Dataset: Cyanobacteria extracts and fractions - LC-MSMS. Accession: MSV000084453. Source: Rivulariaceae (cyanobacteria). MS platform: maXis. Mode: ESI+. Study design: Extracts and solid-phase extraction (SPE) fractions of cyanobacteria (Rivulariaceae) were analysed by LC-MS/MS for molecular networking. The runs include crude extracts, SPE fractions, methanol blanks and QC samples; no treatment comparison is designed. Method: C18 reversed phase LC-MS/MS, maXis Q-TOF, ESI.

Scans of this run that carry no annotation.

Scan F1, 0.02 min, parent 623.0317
623.032(100%) | 558.015(24%) | 541.006(9%) | 540.003(80%) | 477.985(30%) | 475.990(18%) | 457.979(5%) | 455.983(15%) | 415.966(11%) | 413.971(9%) | 393.962(17%) | 351.951(6%) | 331.945(9%) | 289.928(6%)

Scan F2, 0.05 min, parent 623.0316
623.031(100%) | 558.014(24%) | 541.005(9%) | 540.004(76%) | 477.985(30%) | 475.988(16%) | 457.980(6%) | 455.982(14%) | 415.965(9%) | 413.970(10%) | 393.962(14%) | 351.949(6%) | 331.944(8%) | 289.930(4%)

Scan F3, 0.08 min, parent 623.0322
623.032(100%) | 558.014(22%) | 541.005(9%) | 540.004(80%) | 477.985(28%) | 475.990(18%) | 457.978(4%) | 455.981(13%) | 415.966(11%) | 413.968(9%) | 393.962(16%) | 351.951(6%) | 331.943(8%) | 289.929(4%)

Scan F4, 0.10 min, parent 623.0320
623.032(100%) | 558.015(27%) | 541.006(9%) | 540.004(83%) | 477.986(30%) | 475.989(18%) | 457.979(6%) | 455.982(16%) | 415.966(11%) | 413.971(12%) | 393.963(18%) | 351.951(6%) | 331.943(9%) | 289.931(5%)

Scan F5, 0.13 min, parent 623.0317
623.031(100%) | 558.015(25%) | 541.006(9%) | 540.004(80%) | 478.983(4%) | 477.985(26%) | 475.989(15%) | 455.982(13%) | 415.966(11%) | 413.970(11%) | 393.963(15%) | 351.950(6%) | 331.945(7%) | 289.930(6%)

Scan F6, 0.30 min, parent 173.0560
160.926(12%) | 156.994(12%) | 142.976(11%) | 140.009(11%) | 139.047(33%) | 127.044(28%) | 124.983(37%) | 115.975(70%) | 113.066(27%) | 108.965(12%) | 103.982(25%) | 94.977(100%) | 85.969(34%) | 77.005(15%)

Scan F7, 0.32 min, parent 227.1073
170.924(14%) | 168.926(31%) | 164.984(16%) | 160.928(33%) | 158.929(100%) | 154.998(23%) | 146.970(5%) | 143.904(14%) | 138.982(7%) | 137.986(6%) | 136.985(25%) | 118.973(15%) | 102.975(11%) | 78.986(9%)

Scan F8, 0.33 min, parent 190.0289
162.031(100%) | 160.928(22%) | 158.930(14%) | 154.998(10%) | 145.903(10%) | 144.020(52%) | 136.986(13%) | 131.934(16%) | 121.938(49%) | 118.972(12%) | 116.020(26%) | 114.061(14%) | 103.925(10%) | 62.892(15%)

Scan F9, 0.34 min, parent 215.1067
215.106(100%) | 154.952(7%) | 151.048(33%) | 145.981(17%) | 139.047(14%) | 136.983(7%) | 133.980(15%) | 124.982(40%) | 123.052(17%) | 115.976(46%) | 106.971(17%) | 94.977(25%) | 85.970(9%) | 78.987(6%)

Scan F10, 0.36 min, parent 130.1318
120.950(16%) | 112.927(29%) | 110.973(30%) | 108.974(35%) | 102.939(34%) | 101.967(53%) | 100.960(37%) | 99.969(100%) | 93.959(19%) | 92.960(39%) | 91.952(44%) | 84.926(19%) | 81.975(14%) | 71.894(27%)

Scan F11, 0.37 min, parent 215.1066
215.107(37%) | 151.046(34%) | 145.981(30%) | 139.047(23%) | 134.952(14%) | 133.981(11%) | 124.983(57%) | 123.050(11%) | 115.976(100%) | 106.970(28%) | 103.984(16%) | 97.962(9%) | 94.977(47%) | 85.971(21%)

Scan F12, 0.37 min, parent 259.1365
259.136(100%) | 201.021(6%) | 183.008(4%) | 178.924(7%) | 168.936(4%) | 165.065(7%) | 163.050(13%) | 152.941(18%) | 151.049(6%) | 150.926(8%) | 136.925(5%) | 134.929(59%) | 101.919(7%) | 78.985(10%)

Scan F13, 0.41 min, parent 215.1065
215.109(10%) | 152.966(11%) | 151.049(13%) | 145.980(43%) | 136.976(10%) | 126.976(8%) | 124.983(70%) | 117.971(12%) | 115.976(100%) | 106.970(22%) | 103.982(16%) | 94.976(45%) | 85.970(17%) | 78.985(8%)

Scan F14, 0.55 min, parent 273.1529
273.153(100%) | 233.051(7%) | 215.041(9%) | 194.969(10%) | 193.061(23%) | 184.986(8%) | 170.933(11%) | 166.973(16%) | 163.057(6%) | 156.988(9%) | 134.951(6%) | 107.053(7%) | 84.925(9%) | 78.988(10%)

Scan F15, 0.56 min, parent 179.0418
179.042(78%) | 165.019(6%) | 164.016(65%) | 163.009(15%) | 158.981(5%) | 149.975(13%) | 136.997(9%) | 135.994(100%) | 134.987(45%) | 108.979(7%) | 100.972(15%) | 95.974(5%) | 94.977(8%) | 85.970(6%)

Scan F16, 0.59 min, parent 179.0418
179.042(65%) | 164.017(60%) | 158.981(22%) | 135.996(100%) | 134.987(38%) | 125.982(14%) | 124.982(13%) | 116.973(17%) | 115.977(21%) | 100.971(66%) | 95.975(21%) | 94.976(52%) | 86.967(12%) | 85.970(18%)

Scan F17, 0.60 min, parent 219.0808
205.962(8%) | 160.978(100%) | 160.928(5%) | 158.982(61%) | 152.943(7%) | 145.954(39%) | 144.945(6%) | 143.957(17%) | 142.967(29%) | 140.970(28%) | 134.929(17%) | 127.940(17%) | 125.944(6%) | 122.957(5%)

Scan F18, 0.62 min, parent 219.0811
205.962(13%) | 160.978(100%) | 158.983(55%) | 158.931(13%) | 152.942(9%) | 145.953(44%) | 143.957(12%) | 142.965(31%) | 140.970(31%) | 134.929(12%) | 127.941(10%) | 125.943(8%) | 122.957(10%) | 78.986(6%)

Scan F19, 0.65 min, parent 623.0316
623.031(100%) | 558.016(25%) | 541.004(9%) | 540.003(80%) | 477.985(29%) | 475.990(18%) | 457.979(4%) | 455.982(15%) | 415.966(10%) | 413.971(11%) | 393.963(16%) | 351.951(6%) | 331.943(8%) | 289.931(4%)

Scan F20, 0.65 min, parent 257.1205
257.120(46%) | 196.935(10%) | 178.924(13%) | 169.912(3%) | 168.939(6%) | 154.939(4%) | 152.942(33%) | 150.927(15%) | 135.932(4%) | 134.929(100%) | 132.936(4%) | 101.919(5%) | 93.037(3%) | 78.986(5%)

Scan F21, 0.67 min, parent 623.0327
623.032(100%) | 558.016(22%) | 541.008(8%) | 540.004(79%) | 477.986(29%) | 475.991(15%) | 457.981(4%) | 455.983(17%) | 415.965(11%) | 413.971(11%) | 393.963(17%) | 351.950(7%) | 331.944(8%) | 289.930(4%)

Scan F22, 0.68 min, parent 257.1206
257.120(20%) | 196.936(6%) | 178.923(14%) | 168.938(4%) | 152.941(27%) | 151.898(3%) | 150.927(10%) | 136.927(5%) | 135.930(4%) | 134.929(100%) | 133.075(4%) | 132.934(9%) | 101.915(4%) | 78.986(8%)

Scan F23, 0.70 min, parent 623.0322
623.032(100%) | 558.015(25%) | 541.008(9%) | 540.004(81%) | 477.986(29%) | 475.989(17%) | 457.977(6%) | 455.981(15%) | 415.967(9%) | 413.971(10%) | 393.964(17%) | 373.958(4%) | 351.951(5%) | 331.942(7%)

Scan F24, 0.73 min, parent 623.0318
623.032(100%) | 558.014(26%) | 541.006(10%) | 540.004(86%) | 477.985(33%) | 475.989(16%) | 457.978(4%) | 455.984(16%) | 415.966(11%) | 413.970(12%) | 393.963(16%) | 351.951(6%) | 331.945(9%) | 289.930(5%)

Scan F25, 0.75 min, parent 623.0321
623.032(100%) | 558.016(26%) | 541.006(9%) | 540.005(79%) | 477.985(27%) | 475.989(16%) | 457.978(4%) | 455.984(12%) | 415.966(11%) | 413.971(11%) | 393.963(17%) | 351.950(6%) | 331.943(9%) | 289.930(5%)

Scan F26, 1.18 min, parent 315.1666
315.167(100%) | 240.970(3%) | 199.129(3%) | 198.975(15%) | 183.094(3%) | 180.962(50%) | 178.944(7%) | 177.069(4%) | 162.950(50%) | 157.076(3%) | 156.914(4%) | 105.040(5%) | 102.938(3%) | 84.926(26%)

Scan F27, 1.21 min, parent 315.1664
315.166(100%) | 255.142(4%) | 198.974(20%) | 180.962(43%) | 178.943(6%) | 177.070(3%) | 162.949(49%) | 161.072(5%) | 156.914(5%) | 119.055(6%) | 109.071(3%) | 105.039(5%) | 102.939(5%) | 84.926(29%)

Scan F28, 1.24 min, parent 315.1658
315.167(100%) | 255.141(10%) | 240.970(6%) | 198.973(27%) | 180.962(88%) | 176.946(6%) | 173.072(6%) | 162.950(96%) | 161.071(7%) | 157.081(6%) | 147.055(6%) | 134.952(9%) | 119.056(11%) | 84.926(59%)

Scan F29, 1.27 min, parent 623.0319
623.031(100%) | 558.015(27%) | 541.007(10%) | 540.004(88%) | 477.985(30%) | 475.990(17%) | 457.977(5%) | 455.982(16%) | 415.966(11%) | 413.972(11%) | 393.962(14%) | 351.950(5%) | 331.944(9%) | 289.930(5%)

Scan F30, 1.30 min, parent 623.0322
623.032(100%) | 558.014(23%) | 541.007(10%) | 540.004(82%) | 477.985(29%) | 475.990(18%) | 457.978(5%) | 455.982(15%) | 415.967(11%) | 413.969(10%) | 393.962(19%) | 351.951(5%) | 331.944(8%) | 289.930(5%)

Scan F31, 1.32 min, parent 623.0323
623.032(100%) | 558.015(24%) | 541.005(9%) | 540.003(78%) | 477.984(29%) | 475.989(18%) | 457.980(5%) | 455.982(14%) | 415.966(10%) | 413.971(9%) | 393.962(16%) | 351.949(5%) | 331.943(8%) | 289.932(4%)

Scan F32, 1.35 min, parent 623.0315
623.031(100%) | 558.014(23%) | 541.007(9%) | 540.003(72%) | 477.985(25%) | 475.989(16%) | 455.982(13%) | 415.965(11%) | 413.969(10%) | 393.963(14%) | 351.949(6%) | 331.943(8%) | 289.931(4%)

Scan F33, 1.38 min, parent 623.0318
623.032(100%) | 558.015(25%) | 541.006(10%) | 540.004(78%) | 477.984(25%) | 475.990(16%) | 457.980(4%) | 455.982(13%) | 415.965(9%) | 413.970(10%) | 393.964(16%) | 351.951(6%) | 331.944(8%) | 289.931(5%)

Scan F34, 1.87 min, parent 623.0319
623.031(100%) | 558.014(27%) | 541.007(9%) | 540.003(75%) | 477.985(29%) | 475.989(17%) | 457.977(5%) | 455.982(15%) | 415.965(11%) | 413.970(11%) | 393.963(17%) | 351.950(6%) | 331.943(8%) | 289.931(5%)

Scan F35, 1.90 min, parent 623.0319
623.032(100%) | 558.015(25%) | 541.004(7%) | 540.004(74%) | 477.985(28%) | 475.990(16%) | 457.979(5%) | 455.983(14%) | 415.966(11%) | 413.971(10%) | 393.963(14%) | 351.950(5%) | 331.943(7%) | 289.930(5%)

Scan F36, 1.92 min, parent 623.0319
623.031(100%) | 558.015(30%) | 541.009(8%) | 540.004(87%) | 478.985(5%) | 477.984(27%) | 475.989(17%) | 455.983(13%) | 415.967(10%) | 413.971(11%) | 393.963(17%) | 351.950(7%) | 331.942(8%) | 289.931(5%)

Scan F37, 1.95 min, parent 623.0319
623.032(100%) | 558.015(26%) | 541.008(10%) | 540.004(81%) | 477.986(30%) | 475.989(19%) | 457.979(5%) | 455.982(14%) | 415.966(9%) | 413.970(11%) | 393.964(18%) | 351.952(6%) | 331.942(8%) | 289.929(5%)

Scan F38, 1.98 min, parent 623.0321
623.031(100%) | 558.016(25%) | 541.008(10%) | 540.004(80%) | 478.990(4%) | 477.985(31%) | 475.990(18%) | 457.978(4%) | 455.981(16%) | 415.966(11%) | 413.971(11%) | 393.963(18%) | 351.950(6%) | 331.944(8%)

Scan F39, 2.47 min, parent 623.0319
623.032(100%) | 558.014(27%) | 541.007(11%) | 540.004(80%) | 477.985(28%) | 475.989(19%) | 457.976(5%) | 455.983(12%) | 415.966(10%) | 413.970(12%) | 393.963(17%) | 351.951(6%) | 331.944(9%) | 289.931(5%)

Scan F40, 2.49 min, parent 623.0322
623.032(100%) | 558.015(25%) | 541.007(9%) | 540.004(74%) | 477.985(27%) | 475.989(18%) | 457.978(5%) | 455.982(15%) | 415.966(10%) | 413.971(12%) | 393.964(17%) | 351.951(6%) | 331.943(8%) | 289.931(5%)

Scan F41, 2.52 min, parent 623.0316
623.032(100%) | 558.015(23%) | 541.006(7%) | 540.004(76%) | 477.986(28%) | 475.989(15%) | 457.979(4%) | 455.983(13%) | 415.966(9%) | 413.970(9%) | 393.963(16%) | 351.951(5%) | 331.944(9%) | 289.930(4%)

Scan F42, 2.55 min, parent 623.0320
623.032(100%) | 558.014(27%) | 541.007(10%) | 540.004(82%) | 477.985(29%) | 475.989(19%) | 457.980(6%) | 455.982(16%) | 415.967(11%) | 413.971(11%) | 393.963(18%) | 351.951(7%) | 331.944(10%) | 289.931(5%)

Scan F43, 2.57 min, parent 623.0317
623.032(100%) | 558.015(27%) | 541.006(8%) | 540.004(81%) | 477.985(31%) | 475.990(17%) | 457.979(6%) | 455.983(14%) | 415.967(11%) | 413.970(11%) | 393.963(18%) | 351.950(7%) | 331.944(9%) | 289.929(5%)

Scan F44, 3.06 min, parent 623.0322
623.031(100%) | 558.015(24%) | 541.007(9%) | 540.004(76%) | 477.984(30%) | 475.989(16%) | 457.979(5%) | 455.983(12%) | 415.966(9%) | 413.970(11%) | 393.964(18%) | 351.951(6%) | 331.943(7%) | 289.929(4%)

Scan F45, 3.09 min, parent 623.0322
623.032(100%) | 558.015(27%) | 541.006(9%) | 540.003(82%) | 477.984(26%) | 475.990(19%) | 457.980(5%) | 455.983(12%) | 415.966(11%) | 413.970(10%) | 393.963(17%) | 351.949(6%) | 331.943(7%) | 289.930(5%)

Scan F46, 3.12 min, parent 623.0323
623.032(100%) | 558.015(24%) | 541.007(9%) | 540.005(76%) | 477.985(30%) | 475.990(14%) | 457.978(4%) | 455.983(14%) | 415.965(10%) | 413.969(9%) | 393.963(14%) | 351.950(6%) | 331.943(8%) | 289.931(4%)

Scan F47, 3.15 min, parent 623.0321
623.031(100%) | 558.015(26%) | 541.007(9%) | 540.004(77%) | 477.985(32%) | 475.991(16%) | 457.981(4%) | 455.982(15%) | 415.965(10%) | 413.969(11%) | 393.963(16%) | 351.951(5%) | 331.942(8%) | 289.929(5%)

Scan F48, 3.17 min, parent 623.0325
623.032(100%) | 558.014(25%) | 541.006(10%) | 540.003(75%) | 477.985(28%) | 475.990(17%) | 457.977(4%) | 455.983(14%) | 415.965(11%) | 413.971(9%) | 393.963(18%) | 351.950(7%) | 331.943(8%) | 289.930(5%)

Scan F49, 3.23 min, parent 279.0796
279.079(80%) | 220.044(7%) | 219.039(64%) | 203.030(2%) | 202.031(8%) | 201.026(100%) | 195.026(3%) | 180.965(2%) | 173.028(8%) | 171.013(2%) | 162.948(3%) | 154.053(3%) | 134.951(2%) | 105.039(2%)

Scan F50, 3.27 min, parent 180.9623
160.976(11%) | 158.981(21%) | 152.942(9%) | 145.954(7%) | 143.957(25%) | 131.944(7%) | 127.939(12%) | 122.957(13%) | 102.970(10%) | 101.974(10%) | 100.972(100%) | 96.975(10%) | 84.926(15%) | 78.989(5%)

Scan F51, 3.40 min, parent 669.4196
669.419(100%) | 653.420(6%) | 514.340(8%) | 513.334(18%) | 499.317(10%) | 473.087(4%) | 452.921(5%) | 318.869(4%) | 299.045(4%) | 285.139(4%) | 253.121(4%) | 225.025(5%) | 154.962(6%) | 136.946(5%)

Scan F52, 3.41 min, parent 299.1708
299.169(100%) | 236.968(53%) | 220.989(7%) | 218.956(18%) | 200.946(9%) | 198.974(14%) | 180.962(47%) | 171.094(7%) | 162.951(61%) | 160.980(7%) | 157.079(7%) | 123.054(8%) | 102.941(7%) | 84.925(36%)

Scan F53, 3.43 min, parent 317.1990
240.972(9%) | 198.975(27%) | 181.965(3%) | 180.962(84%) | 163.956(2%) | 162.950(100%) | 157.077(2%) | 152.965(2%) | 147.091(2%) | 145.075(3%) | 134.951(3%) | 107.055(3%) | 102.940(4%) | 84.926(40%)

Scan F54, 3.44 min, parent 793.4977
633.417(25%) | 615.409(20%) | 565.372(19%) | 515.332(33%) | 333.194(26%) | 251.111(21%) | 249.169(55%) | 225.095(34%) | 223.151(100%) | 215.147(20%) | 205.138(24%) | 183.118(40%) | 125.066(18%) | 123.051(23%)

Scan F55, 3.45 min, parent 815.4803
815.481(100%) | 795.457(2%) | 656.408(4%) | 655.406(9%) | 594.398(2%) | 593.397(3%) | 500.330(3%) | 499.318(11%) | 415.032(3%) | 355.061(8%) | 299.046(2%) | 291.077(2%) | 239.078(2%) | 225.027(2%)

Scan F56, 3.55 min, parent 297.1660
237.967(9%) | 236.968(57%) | 220.988(8%) | 218.953(17%) | 200.942(11%) | 198.108(8%) | 197.106(100%) | 180.963(18%) | 176.959(9%) | 162.950(28%) | 160.977(7%) | 121.071(8%) | 100.972(8%) | 84.925(12%)

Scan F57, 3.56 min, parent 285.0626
285.062(100%) | 283.168(2%) | 272.037(2%) | 271.041(3%) | 270.037(52%) | 243.047(6%) | 242.041(56%) | 227.041(2%) | 180.963(3%) | 152.992(3%) | 152.963(2%) | 134.952(3%) | 133.040(3%) | 92.026(2%)

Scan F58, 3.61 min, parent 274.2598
274.259(100%) | 257.250(3%) | 256.248(18%) | 230.231(4%) | 224.023(3%) | 170.930(4%) | 154.961(4%) | 152.950(5%) | 136.951(3%) | 106.055(8%) | 102.059(4%) | 88.043(10%) | 86.065(3%) | 84.925(4%)

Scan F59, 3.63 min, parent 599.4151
249.170(46%) | 223.151(100%) | 209.099(53%) | 183.116(59%) | 163.090(19%) | 161.107(27%) | 155.081(20%) | 139.087(21%) | 131.057(24%) | 123.052(27%) | 121.074(22%) | 107.054(21%) | 96.997(39%) | 95.053(20%)

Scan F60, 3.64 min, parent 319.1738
319.176(7%) | 261.132(2%) | 258.984(2%) | 240.971(14%) | 200.972(2%) | 198.975(30%) | 182.958(4%) | 181.966(3%) | 180.962(82%) | 164.948(6%) | 163.953(3%) | 162.950(100%) | 102.938(2%) | 84.926(12%)

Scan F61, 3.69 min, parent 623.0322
623.031(100%) | 558.015(27%) | 541.008(10%) | 540.004(84%) | 478.981(4%) | 477.985(31%) | 475.989(15%) | 457.979(4%) | 455.982(13%) | 415.965(11%) | 413.970(11%) | 393.963(17%) | 351.949(6%) | 331.944(9%)

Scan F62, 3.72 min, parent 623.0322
623.031(100%) | 558.016(26%) | 541.006(9%) | 540.004(79%) | 477.985(30%) | 475.990(15%) | 457.980(4%) | 455.983(16%) | 415.967(11%) | 413.971(11%) | 393.964(18%) | 351.952(5%) | 331.944(9%) | 289.931(5%)

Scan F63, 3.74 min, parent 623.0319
623.031(100%) | 558.015(25%) | 541.006(9%) | 540.003(76%) | 477.986(30%) | 475.989(16%) | 457.977(5%) | 455.983(13%) | 415.967(10%) | 413.969(13%) | 393.963(17%) | 351.951(8%) | 331.942(9%) | 289.932(5%)

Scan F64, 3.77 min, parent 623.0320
623.032(100%) | 558.015(25%) | 541.004(9%) | 540.004(77%) | 477.985(27%) | 475.989(15%) | 455.983(14%) | 415.967(10%) | 413.970(10%) | 393.964(15%) | 353.947(4%) | 351.951(6%) | 331.943(8%) | 289.931(5%)

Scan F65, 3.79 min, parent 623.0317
623.032(100%) | 558.015(24%) | 541.008(9%) | 540.004(82%) | 477.984(31%) | 475.989(17%) | 457.978(4%) | 455.983(15%) | 415.965(12%) | 413.971(9%) | 393.964(17%) | 351.950(6%) | 331.943(9%) | 289.931(5%)

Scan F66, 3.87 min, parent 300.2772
247.227(45%) | 149.108(75%) | 139.085(53%) | 135.090(100%) | 125.068(39%) | 121.073(95%) | 109.070(53%) | 107.055(81%) | 97.069(53%) | 97.033(66%) | 95.053(78%) | 93.037(46%) | 83.051(65%) | 81.035(49%)

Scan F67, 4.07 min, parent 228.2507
228.251(100%) | 199.046(5%) | 188.948(8%) | 180.962(8%) | 170.932(6%) | 162.950(10%) | 155.909(7%) | 152.920(18%) | 136.948(8%) | 134.951(7%) | 84.924(9%) | 74.895(13%)

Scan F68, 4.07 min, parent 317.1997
258.983(2%) | 240.972(9%) | 198.974(19%) | 181.972(2%) | 180.962(69%) | 163.957(3%) | 162.950(100%) | 161.073(2%) | 145.075(3%) | 134.953(2%) | 131.058(2%) | 105.038(4%) | 102.938(2%) | 84.925(34%)

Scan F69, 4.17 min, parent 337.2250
337.225(100%) | 335.209(4%) | 215.964(7%) | 207.038(3%) | 197.956(10%) | 179.941(9%) | 179.047(2%) | 166.062(2%) | 150.982(4%) | 134.930(8%) | 129.021(3%) | 127.009(9%) | 121.038(2%) | 101.918(7%)

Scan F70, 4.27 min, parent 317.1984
258.983(3%) | 240.971(8%) | 198.975(19%) | 181.968(3%) | 180.963(77%) | 163.954(4%) | 162.950(100%) | 147.090(3%) | 134.953(3%) | 131.057(3%) | 119.056(4%) | 105.038(4%) | 102.938(4%) | 84.926(25%)

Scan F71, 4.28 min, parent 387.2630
387.263(100%) | 341.120(3%) | 266.966(2%) | 230.944(3%) | 214.966(4%) | 190.937(3%) | 172.972(3%) | 172.920(2%) | 170.932(4%) | 154.961(11%) | 154.907(4%) | 152.921(3%) | 136.948(12%) | 136.894(6%)

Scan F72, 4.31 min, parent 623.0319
623.032(100%) | 558.015(27%) | 541.006(9%) | 540.004(88%) | 477.986(31%) | 475.988(19%) | 455.983(17%) | 415.966(12%) | 413.971(13%) | 395.959(5%) | 393.963(19%) | 351.951(8%) | 331.944(9%) | 289.931(6%)

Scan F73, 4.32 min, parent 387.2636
387.265(100%) | 299.050(1%) | 266.963(2%) | 248.955(3%) | 232.985(2%) | 230.942(4%) | 224.916(1%) | 214.972(4%) | 172.972(5%) | 170.931(2%) | 154.960(10%) | 152.921(5%) | 148.987(2%) | 136.948(14%)

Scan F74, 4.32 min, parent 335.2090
335.209(28%) | 333.193(11%) | 331.208(9%) | 268.091(15%) | 251.064(15%) | 228.076(9%) | 197.954(18%) | 179.940(12%) | 176.104(9%) | 175.100(100%) | 160.074(13%) | 148.989(10%) | 107.058(10%) | 105.041(10%)

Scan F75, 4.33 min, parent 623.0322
623.031(100%) | 558.016(25%) | 541.007(9%) | 540.005(82%) | 477.986(31%) | 475.991(18%) | 457.979(5%) | 455.983(17%) | 415.965(10%) | 413.970(10%) | 393.963(20%) | 351.951(6%) | 331.943(9%) | 289.930(5%)

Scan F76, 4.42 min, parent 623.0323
623.031(100%) | 558.015(26%) | 541.006(9%) | 540.004(84%) | 477.985(32%) | 475.990(17%) | 457.979(4%) | 455.983(13%) | 415.966(11%) | 413.971(12%) | 393.963(18%) | 351.950(6%) | 331.944(8%) | 289.931(6%)

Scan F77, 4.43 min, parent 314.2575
268.249(2%) | 172.930(1%) | 154.914(2%) | 150.038(12%) | 149.034(100%) | 147.094(2%) | 145.075(1%) | 119.057(2%) | 109.071(2%) | 106.005(4%) | 105.003(55%) | 95.053(2%) | 95.016(2%) | 93.038(2%)

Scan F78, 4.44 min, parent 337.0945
337.093(100%) | 335.209(5%) | 318.142(9%) | 215.967(11%) | 197.954(11%) | 181.082(5%) | 179.943(6%) | 178.011(9%) | 149.073(4%) | 123.089(4%) | 106.005(5%) | 101.919(5%) | 101.011(4%) | 95.055(4%)

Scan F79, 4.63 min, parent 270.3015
270.301(100%) | 226.046(1%) | 207.033(1%) | 187.203(3%) | 186.200(28%) | 184.184(1%) | 170.932(1%) | 162.951(1%) | 154.962(1%) | 152.921(3%) | 117.041(1%) | 111.051(1%) | 105.041(1%) | 102.097(1%)

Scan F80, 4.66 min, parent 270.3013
270.301(100%) | 188.206(1%) | 187.204(7%) | 186.201(33%) | 184.185(3%) | 172.969(1%) | 170.932(1%) | 154.962(1%) | 152.919(2%) | 114.097(1%) | 102.096(4%) | 97.037(1%) | 85.067(1%) | 84.926(2%)

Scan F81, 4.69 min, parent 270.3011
270.301(100%) | 188.949(1%) | 187.205(4%) | 186.201(36%) | 184.183(4%) | 170.933(3%) | 162.952(1%) | 158.163(2%) | 152.921(2%) | 124.976(1%) | 107.055(1%) | 102.099(2%) | 100.084(1%) | 95.054(1%)

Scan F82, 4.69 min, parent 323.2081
323.208(100%) | 237.095(22%) | 209.099(94%) | 191.087(21%) | 181.027(14%) | 180.961(37%) | 168.895(16%) | 164.950(20%) | 163.087(13%) | 162.950(17%) | 153.033(15%) | 111.014(12%) | 88.920(14%) | 84.926(17%)

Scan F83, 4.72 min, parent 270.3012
270.301(100%) | 226.231(2%) | 188.944(3%) | 187.204(5%) | 186.200(24%) | 184.185(2%) | 170.932(4%) | 160.979(2%) | 154.961(2%) | 152.920(8%) | 135.091(2%) | 118.983(2%) | 114.098(2%) | 102.094(2%)

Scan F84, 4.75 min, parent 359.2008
359.200(100%) | 250.975(5%) | 240.892(10%) | 204.874(8%) | 198.982(7%) | 188.947(4%) | 177.065(5%) | 163.003(4%) | 156.991(6%) | 152.920(6%) | 136.948(4%) | 115.022(5%) | 107.980(8%)

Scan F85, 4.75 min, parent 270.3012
270.301(100%) | 226.236(3%) | 188.944(3%) | 186.201(38%) | 170.931(6%) | 158.166(7%) | 152.917(5%) | 136.951(5%) | 135.090(5%) | 133.079(3%) | 107.056(5%) | 97.032(4%) | 81.036(7%) | 74.894(3%)

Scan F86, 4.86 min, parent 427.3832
427.383(100%) | 392.348(6%) | 367.178(4%) | 352.350(5%) | 343.174(12%) | 325.160(5%) | 301.278(6%) | 300.277(43%) | 265.236(7%) | 247.225(6%) | 181.135(4%) | 149.104(3%) | 145.109(11%) | 100.080(16%)

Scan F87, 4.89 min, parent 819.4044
819.405(100%) | 817.484(9%) | 817.376(10%) | 802.401(8%) | 801.377(12%) | 784.387(14%) | 783.375(18%) | 553.264(11%) | 502.250(10%) | 449.207(28%) | 333.136(8%) | 318.143(28%) | 316.125(11%) | 192.082(12%)

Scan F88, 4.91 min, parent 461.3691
461.369(66%) | 386.331(3%) | 301.280(6%) | 300.276(26%) | 265.236(2%) | 225.025(2%) | 180.099(2%) | 179.097(12%) | 135.072(9%) | 134.070(100%) | 117.041(3%) | 109.071(2%) | 106.043(7%) | 105.039(44%)

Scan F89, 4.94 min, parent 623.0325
623.032(100%) | 558.014(23%) | 541.007(7%) | 540.004(78%) | 477.985(26%) | 475.990(14%) | 457.979(4%) | 455.983(14%) | 415.966(9%) | 413.971(12%) | 393.963(16%) | 351.950(7%) | 331.943(8%) | 289.931(5%)

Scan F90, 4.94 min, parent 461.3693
461.367(47%) | 459.308(4%) | 384.215(3%) | 363.316(3%) | 301.281(7%) | 300.274(13%) | 265.239(4%) | 225.027(6%) | 179.095(7%) | 163.125(6%) | 135.074(10%) | 134.069(100%) | 106.043(8%) | 105.039(44%)

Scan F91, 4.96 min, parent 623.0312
623.032(100%) | 558.016(25%) | 541.008(10%) | 540.003(82%) | 477.986(31%) | 475.990(14%) | 455.983(14%) | 415.965(11%) | 413.971(12%) | 393.962(17%) | 353.947(4%) | 351.951(5%) | 331.944(9%) | 289.930(6%)
